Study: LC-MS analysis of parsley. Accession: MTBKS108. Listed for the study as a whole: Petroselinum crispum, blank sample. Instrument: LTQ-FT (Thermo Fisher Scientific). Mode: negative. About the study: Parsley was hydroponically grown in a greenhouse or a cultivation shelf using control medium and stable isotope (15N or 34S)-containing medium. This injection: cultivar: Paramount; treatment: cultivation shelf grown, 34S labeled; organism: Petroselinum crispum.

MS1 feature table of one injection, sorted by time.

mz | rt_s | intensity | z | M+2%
614.1511 | 592 | 2.2e4 | - | -
630.8775 | 594 | 7.3e4 | 1 | 64
760.8356 | 594 | 4.6e4 | - | -
746.8558 | 594 | 4.2e4 | 1 | 33
688.8675 | 594 | 4.1e4 | - | -
519.8955 | 594 | 3.7e4 | - | -
517.7209 | 594 | 3.5e4 | - | -
962.2566 | 594 | 3.3e4 | - | -
562.0761 | 594 | 3.3e4 | - | -
776.8132 | 594 | 3.2e4 | 1 | -
967.4292 | 594 | 2.9e4 | - | -
677.0259 | 594 | 2.5e4 | - | -
1127.6502 | 594 | 2.3e4 | - | -
761.8367 | 595 | 4.1e4 | 1 | 37
745.8590 | 595 | 4.0e4 | - | -
562.9553 | 595 | 3.4e4 | - | -
516.9773 | 595 | 3.0e4 | - | -
716.8629 | 595 | 3.0e4 | - | -
488.9024 | 595 | 2.5e4 | - | -
876.8146 | 595 | 2.4e4 | 1 | -
618.8601 | 597 | 9.2e4 | 1 | -
646.8549 | 597 | 5.8e4 | 1 | 45
750.2106 | 597 | 3.2e4 | - | -
612.6510 | 597 | 3.0e4 | - | -
747.0963 | 597 | 2.6e4 | - | -
732.8407 | 597 | 2.5e4 | 1 | -
748.6503 | 597 | 2.4e4 | - | -
418.8944 | 599 | 8.3e4 | 1 | 17
548.8525 | 599 | 4.0e4 | - | -
634.8381 | 599 | 2.7e4 | 1 | -
1120.6285 | 599 | 2.5e4 | - | -
959.6909 | 599 | 2.4e4 | - | -
403.9175 | 601 | 5.3e4 | - | -
662.8325 | 601 | 2.8e4 | 1 | 34
364.8696 | 640 | 4.0e4 | - | -
448.8311 | 642 | 5.2e4 | - | -
432.8573 | 642 | 3.5e4 | - | -
280.9083 | 642 | 2.2e4 | - | -
296.8822 | 644 | 1.2e5 | 1 | 22
700.7147 | 644 | 1.0e5 | 1 | 42
616.7535 | 644 | 1.0e5 | 1 | 36
968.5738 | 644 | 9.3e4 | - | -
868.6378 | 644 | 9.1e4 | 1 | 73
532.7923 | 644 | 8.1e4 | - | -
784.6760 | 644 | 8.0e4 | 1 | 60
684.7407 | 644 | 7.8e4 | - | -
768.7023 | 644 | 7.7e4 | 1 | 48
600.7801 | 644 | 7.0e4 | - | -
852.6645 | 644 | 6.8e4 | - | -
970.5720 | 644 | 6.7e4 | - | -
516.8186 | 644 | 6.5e4 | - | -
952.5992 | 644 | 6.2e4 | 1 | 76
936.6257 | 644 | 5.9e4 | 1 | 72
1052.5370 | 644 | 5.9e4 | 1 | 93
382.8416 | 644 | 5.3e4 | - | -
854.6624 | 644 | 4.9e4 | - | -
1038.5601 | 644 | 4.7e4 | - | -
1020.5873 | 644 | 4.6e4 | - | -
1036.5612 | 644 | 4.3e4 | - | -
1136.4978 | 644 | 4.3e4 | - | -
1138.4957 | 644 | 4.1e4 | - | -
1022.5857 | 644 | 3.7e4 | - | -
686.7384 | 644 | 3.5e4 | - | -
836.6902 | 644 | 3.4e4 | - | -
804.6463 | 644 | 3.2e4 | - | -
1104.5500 | 644 | 3.0e4 | - | -
602.7781 | 644 | 2.9e4 | - | -
534.7905 | 644 | 2.6e4 | - | -
1056.5329 | 644 | 2.5e4 | - | -
888.6072 | 644 | 2.5e4 | - | -
348.8959 | 644 | 2.5e4 | - | -
675.7071 | 644 | 2.4e4 | 1 | -
752.7288 | 644 | 2.4e4 | - | -
1122.5203 | 644 | 2.4e4 | - | -
920.6521 | 644 | 2.3e4 | - | -
668.7673 | 644 | 2.3e4 | - | -
709.7011 | 644 | 2.3e4 | - | -
518.8168 | 644 | 2.2e4 | - | -
1004.6138 | 644 | 2.2e4 | - | -
720.6844 | 644 | 2.2e4 | - | -
759.6682 | 647 | 2.9e4 | - | -
972.5708 | 647 | 2.9e4 | - | -
743.6952 | 647 | 2.2e4 | - | -
388.7957 | 651 | 6.6e4 | - | -
614.1698 | 651 | 2.9e4 | - | -
690.9393 | 651 | 2.9e4 | - | -
986.4763 | 651 | 2.6e4 | - | -
552.7535 | 651 | 2.2e4 | - | -
789.6409 | 651 | 2.2e4 | - | -
648.6316 | 653 | 8.2e4 | - | -
564.6705 | 653 | 7.4e4 | - | -
496.7110 | 653 | 5.3e4 | - | -
304.8344 | 653 | 4.1e4 | - | -
650.6291 | 653 | 3.9e4 | - | -
826.5041 | 653 | 3.4e4 | - | -
566.6681 | 653 | 3.4e4 | - | -
908.4688 | 653 | 3.1e4 | - | -
716.6189 | 653 | 3.0e4 | - | -
182.9168 | 653 | 2.6e4 | - | -
632.6575 | 653 | 2.6e4 | - | -
992.4297 | 653 | 2.5e4 | - | -
532.7231 | 653 | 2.5e4 | - | -
616.6838 | 653 | 2.4e4 | - | -
732.5926 | 655 | 6.6e4 | - | -
404.7975 | 655 | 6.3e4 | - | -
580.6725 | 655 | 5.7e4 | - | -
266.8786 | 655 | 5.6e4 | - | -
320.8364 | 655 | 5.6e4 | - | -
526.7149 | 655 | 5.4e4 | - | -
442.7533 | 655 | 5.3e4 | - | -
824.5069 | 655 | 4.6e4 | - | -
618.6281 | 655 | 4.4e4 | - | -
702.5887 | 655 | 4.2e4 | - | -
516.9758 | 655 | 3.9e4 | - | -
350.8397 | 655 | 3.7e4 | - | -
832.4586 | 655 | 3.4e4 | - | -
740.5448 | 655 | 3.4e4 | - | -
800.5805 | 655 | 2.7e4 | - | -
994.4279 | 655 | 2.3e4 | - | -
390.7940 | 655 | 2.2e4 | - | -
816.5546 | 657 | 6.8e4 | - | -
900.5161 | 657 | 5.3e4 | - | -
734.5903 | 657 | 4.3e4 | - | -
474.7553 | 657 | 4.0e4 | - | -
818.5526 | 657 | 3.6e4 | - | -
984.4784 | 657 | 3.1e4 | - | -
902.5146 | 657 | 3.0e4 | - | -
884.5424 | 657 | 2.7e4 | - | -
1068.4404 | 657 | 2.4e4 | - | -
640.6794 | 659 | 1.2e5 | - | -
724.6407 | 659 | 1.0e5 | - | -
556.7183 | 659 | 1.0e5 | - | -
472.7569 | 659 | 8.0e4 | - | -
642.6772 | 659 | 6.1e4 | - | -
558.7164 | 659 | 5.3e4 | - | -
876.5904 | 659 | 4.5e4 | - | -
624.7055 | 659 | 4.3e4 | - | -
978.5243 | 659 | 3.8e4 | - | -
708.6663 | 659 | 3.6e4 | - | -
792.6281 | 659 | 3.3e4 | - | -
608.7321 | 659 | 3.1e4 | - | -
524.7707 | 659 | 2.8e4 | - | -
1070.4378 | 659 | 2.5e4 | - | -
868.5679 | 659 | 2.3e4 | - | -
710.6644 | 659 | 2.2e4 | - | -
808.6023 | 661 | 8.5e4 | - | -
892.5635 | 661 | 5.7e4 | - | -
726.6378 | 661 | 5.6e4 | - | -
976.5258 | 661 | 5.4e4 | - | -
810.6003 | 661 | 5.1e4 | - | -
894.5612 | 661 | 5.0e4 | - | -
1062.4858 | 661 | 4.2e4 | - | -
1146.4483 | 661 | 3.9e4 | - | -
860.6162 | 661 | 3.6e4 | - | -
692.6921 | 661 | 3.4e4 | - | -
960.5506 | 661 | 3.2e4 | - | -
944.5777 | 661 | 3.0e4 | - | -
1028.5384 | 661 | 2.9e4 | - | -
776.6536 | 661 | 2.7e4 | - | -
878.5880 | 661 | 2.6e4 | - | -
962.5499 | 661 | 2.5e4 | - | -
1044.5165 | 661 | 2.2e4 | - | -
280.9077 | 662 | 2.5e4 | - | -
1030.5374 | 662 | 2.5e4 | - | -
466.8030 | 664 | 7.9e4 | - | -
952.5988 | 664 | 6.0e4 | 1 | 88
1022.5841 | 664 | 4.2e4 | - | -
1038.5595 | 664 | 4.1e4 | - | -
534.7905 | 664 | 3.6e4 | - | -
364.8693 | 664 | 3.2e4 | - | -
1120.5217 | 664 | 2.9e4 | - | -
1122.5210 | 664 | 2.7e4 | - | -
760.6681 | 664 | 2.5e4 | - | -
968.5726 | 666 | 1.1e5 | 1 | 92
616.7534 | 666 | 8.4e4 | - | -
852.6641 | 666 | 7.7e4 | - | -
684.7402 | 666 | 7.7e4 | - | -
936.6247 | 666 | 7.4e4 | - | -
768.7016 | 666 | 7.0e4 | 1 | 53
382.8416 | 666 | 6.3e4 | - | -
938.6231 | 666 | 5.2e4 | - | -
1138.4948 | 666 | 4.5e4 | - | -
448.8310 | 666 | 4.5e4 | - | -
618.7509 | 666 | 4.4e4 | - | -
888.6072 | 666 | 4.3e4 | - | -
1036.5611 | 666 | 4.2e4 | - | -
333.0589 | 666 | 3.8e4 | - | -
920.6522 | 666 | 3.2e4 | - | -
674.7079 | 666 | 3.1e4 | - | -
836.6898 | 666 | 3.1e4 | - | -
1106.5455 | 666 | 2.7e4 | - | -
827.6553 | 666 | 2.7e4 | - | -
1220.4563 | 666 | 2.5e4 | - | -
784.6759 | 668 | 1.1e5 | 1 | 48
700.7139 | 668 | 8.5e4 | 1 | 54
1052.5353 | 668 | 7.9e4 | 1 | 78
600.7796 | 668 | 7.5e4 | - | -
868.6374 | 668 | 7.3e4 | 1 | 82
532.7922 | 668 | 7.2e4 | - | -
594.8673 | 668 | 6.5e4 | - | -
510.9062 | 668 | 5.2e4 | - | -
800.7455 | 668 | 5.2e4 | - | -
884.7072 | 668 | 5.2e4 | - | -
1020.5865 | 668 | 4.4e4 | - | -
968.6691 | 668 | 4.3e4 | - | -
432.8570 | 668 | 4.1e4 | - | -
886.7049 | 668 | 4.0e4 | - | -
426.9449 | 668 | 3.6e4 | - | -
758.6691 | 668 | 3.6e4 | - | -
972.5689 | 668 | 3.4e4 | - | -
1052.6314 | 668 | 3.3e4 | - | -
678.8292 | 668 | 3.1e4 | - | -
1056.5324 | 668 | 3.0e4 | - | -
843.6307 | 668 | 3.0e4 | - | -
752.7284 | 668 | 3.0e4 | - | -
970.6652 | 668 | 3.0e4 | - | -
632.8232 | 668 | 2.9e4 | - | -
259.0223 | 668 | 2.8e4 | - | -
675.7071 | 668 | 2.7e4 | - | -
668.9042 | 668 | 2.7e4 | - | -
844.6288 | 668 | 2.6e4 | - | -
743.6932 | 668 | 2.6e4 | - | -
762.7902 | 668 | 2.6e4 | - | -
752.8650 | 668 | 2.5e4 | - | -
342.9836 | 668 | 2.2e4 | - | -
565.0474 | 671 | 1.2e5 | - | -
212.9202 | 671 | 6.0e4 | - | -
854.6618 | 671 | 5.9e4 | - | -
686.9638 | 671 | 5.3e4 | - | -
759.6679 | 671 | 4.0e4 | - | -
298.8803 | 671 | 3.8e4 | - | -
686.7384 | 671 | 3.5e4 | - | -
603.0039 | 671 | 3.4e4 | - | -
720.6837 | 671 | 3.1e4 | - | -
502.5175 | 671 | 2.6e4 | - | -
518.8164 | 671 | 2.3e4 | - | -
614.1957 | 673 | 4.4e4 | - | -
519.9651 | 673 | 2.5e4 | - | -
449.3821 | 673 | 2.3e4 | - | -
722.6535 | 675 | 1.1e5 | - | -
976.5364 | 675 | 6.7e4 | - | -
1122.3753 | 675 | 5.7e4 | - | -
690.9645 | 675 | 5.0e4 | - | -
1026.5090 | 675 | 4.6e4 | - | -
874.6015 | 675 | 4.2e4 | - | -
1381.8928 | 675 | 4.1e4 | - | -
789.6738 | 675 | 3.6e4 | - | -
568.7896 | 675 | 3.1e4 | - | -
1105.5283 | 675 | 2.9e4 | - | -
611.9562 | 675 | 2.9e4 | - | -
963.5443 | 675 | 2.9e4 | - | -
345.4820 | 675 | 2.4e4 | - | -
484.7863 | 677 | 1.2e5 | - | -
858.5873 | 677 | 9.0e4 | - | -
750.2107 | 677 | 8.5e4 | - | -
790.6410 | 677 | 6.3e4 | - | -
774.6252 | 677 | 6.2e4 | - | -
942.5478 | 677 | 6.1e4 | - | -
654.7063 | 677 | 5.6e4 | - | -
562.0761 | 677 | 5.6e4 | - | -
860.5852 | 677 | 5.5e4 | - | -
910.5582 | 677 | 5.4e4 | - | -
552.7749 | 677 | 4.9e4 | - | -
520.4665 | 677 | 4.4e4 | 2 | -
841.1343 | 677 | 4.4e4 | - | -
1354.0184 | 677 | 4.0e4 | - | -
842.6129 | 677 | 3.9e4 | - | -
826.5967 | 677 | 3.7e4 | - | -
926.5730 | 677 | 3.6e4 | - | -
345.4895 | 677 | 3.5e4 | - | -
518.3421 | 677 | 3.4e4 | - | -
1010.5341 | 677 | 2.9e4 | - | -
994.5623 | 677 | 2.9e4 | - | -
517.4723 | 677 | 2.8e4 | - | -
822.6288 | 677 | 2.8e4 | - | -
325.1650 | 677 | 2.6e4 | - | -
845.0847 | 677 | 2.6e4 | - | -
921.2742 | 677 | 2.6e4 | - | -
554.7321 | 677 | 2.6e4 | - | -
565.6103 | 677 | 2.4e4 | - | -
910.6008 | 677 | 2.4e4 | - | -
502.5243 | 677 | 2.3e4 | - | -
620.7190 | 680 | 9.5e4 | - | -
736.6691 | 680 | 9.4e4 | - | -
348.8534 | 680 | 9.2e4 | - | -
704.6791 | 680 | 8.0e4 | - | -
400.8248 | 680 | 7.9e4 | - | -
748.6499 | 680 | 7.0e4 | - | -
614.1881 | 680 | 5.8e4 | - | -
570.7456 | 680 | 5.1e4 | - | -
483.0747 | 680 | 5.1e4 | - | -
264.8923 | 680 | 4.9e4 | - | -
944.5467 | 680 | 4.7e4 | - | -
480.4943 | 680 | 4.7e4 | - | -
671.9693 | 680 | 4.6e4 | - | -
820.6312 | 680 | 4.6e4 | - | -
674.4886 | 680 | 4.3e4 | - | -
738.6662 | 680 | 4.2e4 | - | -
610.5713 | 680 | 4.1e4 | - | -
872.6026 | 680 | 4.1e4 | - | -
706.6793 | 680 | 4.0e4 | - | -
622.7178 | 680 | 3.9e4 | - | -
434.8128 | 680 | 3.7e4 | - | -
690.6645 | 680 | 3.6e4 | - | -
776.6224 | 680 | 3.4e4 | - | -
826.6388 | 680 | 3.4e4 | - | -
758.6508 | 680 | 3.4e4 | - | -
751.7780 | 680 | 3.4e4 | - | -
517.9691 | 680 | 3.2e4 | - | -
310.8978 | 680 | 3.0e4 | - | -
481.7810 | 680 | 2.7e4 | - | -
742.6777 | 680 | 2.6e4 | - | -
448.5417 | 680 | 2.4e4 | - | -
368.5164 | 680 | 2.4e4 | - | -
747.8720 | 680 | 2.4e4 | - | -
480.1735 | 680 | 2.3e4 | - | -
704.7222 | 680 | 2.3e4 | - | -
670.7167 | 680 | 2.2e4 | - | -
432.8149 | 682 | 1.2e5 | - | -
684.6981 | 682 | 1.1e5 | - | -
602.7355 | 682 | 7.4e4 | - | -
892.5748 | 682 | 6.5e4 | - | -
519.2148 | 682 | 6.4e4 | 1 | -
560.3255 | 682 | 6.3e4 | - | -
518.7744 | 682 | 5.9e4 | - | -
638.6930 | 682 | 5.6e4 | - | -
686.6957 | 682 | 5.5e4 | - | -
1028.5076 | 682 | 4.4e4 | - | -
584.7633 | 682 | 3.0e4 | - | -
516.2348 | 682 | 2.8e4 | - | -
519.5895 | 682 | 2.8e4 | - | -
1110.4722 | 682 | 2.7e4 | - | -
1182.4166 | 682 | 2.6e4 | - | -
652.7509 | 682 | 2.5e4 | - | -
517.2243 | 682 | 2.2e4 | - | -
806.6154 | 684 | 1.1e5 | - | -
890.5767 | 684 | 9.6e4 | - | -
1120.6275 | 684 | 7.8e4 | - | -
724.6516 | 684 | 7.0e4 | - | -
974.5384 | 684 | 6.8e4 | - | -
1127.6515 | 684 | 6.8e4 | - | -
1058.5013 | 684 | 6.4e4 | - | -
690.9531 | 684 | 6.3e4 | - | -
552.7604 | 684 | 6.0e4 | - | -
1060.4983 | 684 | 4.7e4 | - | -
1343.9043 | 684 | 4.4e4 | - | -
520.3410 | 684 | 4.0e4 | - | -
1381.8732 | 684 | 3.9e4 | - | -
1144.4562 | 684 | 3.9e4 | - | -
774.6669 | 684 | 3.5e4 | - | -
1142.4630 | 684 | 3.0e4 | - | -
480.7081 | 684 | 2.7e4 | - | -
942.5874 | 684 | 2.6e4 | - | -
559.8896 | 684 | 2.5e4 | - | -
484.8288 | 684 | 2.4e4 | - | -
776.6636 | 684 | 2.2e4 | - | -
614.1782 | 686 | 6.0e4 | - | -
789.6554 | 686 | 4.3e4 | - | -
518.8404 | 686 | 4.0e4 | - | -
348.8954 | 686 | 4.0e4 | - | -
517.3484 | 686 | 3.6e4 | - | -
1026.5512 | 686 | 3.3e4 | - | -
450.5074 | 686 | 3.2e4 | - | -
502.5114 | 686 | 2.8e4 | - | -
674.6713 | 686 | 2.2e4 | - | -
843.1052 | 687 | 1.1e5 | - | -
624.6961 | 687 | 8.8e4 | - | -
540.7352 | 687 | 6.2e4 | - | -
616.7528 | 687 | 5.4e4 | - | -
454.7760 | 687 | 5.4e4 | - | -
615.7964 | 687 | 4.4e4 | - | -
368.5103 | 687 | 3.7e4 | - | -
844.6308 | 687 | 3.4e4 | - | -
676.7087 | 687 | 3.3e4 | - | -
842.6340 | 687 | 3.2e4 | - | -
613.6956 | 687 | 2.8e4 | - | -
1126.4675 | 687 | 2.5e4 | - | -
562.5154 | 687 | 2.5e4 | - | -
786.6732 | 687 | 2.4e4 | - | -
521.0946 | 687 | 2.3e4 | - | -
921.2573 | 687 | 2.2e4 | - | -
538.7373 | 689 | 1.0e5 | - | -
706.6588 | 689 | 9.6e4 | - | -
790.6208 | 689 | 8.8e4 | - | -
708.6570 | 689 | 8.2e4 | - | -
874.5824 | 689 | 7.6e4 | - | -
747.0954 | 689 | 6.7e4 | - | -
960.5417 | 689 | 6.2e4 | - | -
958.5441 | 689 | 5.6e4 | - | -
370.8147 | 689 | 4.6e4 | - | -
1044.5029 | 689 | 4.4e4 | - | -
878.5775 | 689 | 4.1e4 | - | -
760.6700 | 689 | 3.8e4 | - | -
479.8535 | 689 | 3.3e4 | - | -
794.6168 | 689 | 3.2e4 | - | -
866.5508 | 689 | 3.1e4 | - | -
456.7731 | 689 | 2.9e4 | - | -
776.6443 | 689 | 2.7e4 | - | -
626.6929 | 689 | 2.7e4 | - | -
674.7107 | 689 | 2.5e4 | - | -
